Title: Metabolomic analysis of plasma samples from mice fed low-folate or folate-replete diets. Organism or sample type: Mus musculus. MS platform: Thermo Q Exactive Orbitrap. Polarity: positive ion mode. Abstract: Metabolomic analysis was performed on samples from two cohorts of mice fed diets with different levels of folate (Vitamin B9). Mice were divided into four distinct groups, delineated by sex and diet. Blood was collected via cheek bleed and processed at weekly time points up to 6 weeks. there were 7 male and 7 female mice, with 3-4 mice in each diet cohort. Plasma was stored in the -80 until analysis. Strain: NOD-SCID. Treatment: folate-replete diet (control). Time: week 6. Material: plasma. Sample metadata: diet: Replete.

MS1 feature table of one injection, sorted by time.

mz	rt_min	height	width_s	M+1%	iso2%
970.362	9.47	2.6e5	8	-	-
744.679	9.49	5.6e5	14	-	-
376.051	9.49	3.8e5	8	-	-
360.150	9.49	3.8e5	13	-	-
103.955	9.49	3.5e5	84	-	-
116.034	9.49	2.8e5	9	-	-
648.062	9.49	2.5e5	7	-	-
157.074	9.49	2.3e5	25	-	-
290.269	9.49	1.9e5	23	-	-
338.156	9.49	1.8e5	6	-	-
108.011	9.51	6.8e5	13	-	-
87.055	9.51	6.1e5	10	-	-
626.080	9.51	4.4e5	7	-	-
212.105	9.51	3.9e5	21	-	-
711.011	9.51	3.8e5	8	-	-
273.018	9.54	4.9e5	15	-	-
787.813	9.54	4.1e5	8	-	-
158.154	9.54	3.3e5	52	-	-
576.193	9.54	1.7e5	7	-	-
158.081	9.54	1.6e5	11	-	-
307.026	9.56	4.0e5	15	-	-
219.134	9.56	3.8e5	12	-	-
295.095	9.56	3.8e5	9	-	-
484.107	9.56	2.4e5	11	-	-
316.982	9.56	1.8e5	6	-	-
126.103	9.58	9.4e5	41	-	-
750.391	9.58	6.7e5	6	-	-
714.235	9.58	2.7e5	21	-	-
385.003	9.58	2.7e5	16	-	-
90.063	9.58	2.4e5	71	-	-
836.608	9.58	2.4e5	11	-	-
123.964	9.58	1.9e5	20	-	-
169.986	9.60	1.1e6	26	-	-
710.736	9.60	3.6e5	7	-	-
288.119	9.60	2.8e5	13	-	-
86.060	9.60	2.7e5	68	-	-
234.144	9.60	2.3e5	9	-	-
104.071	9.62	7.5e5	21	-	-
750.202	9.62	5.0e5	21	-	-
242.125	9.62	4.3e5	19	-	-
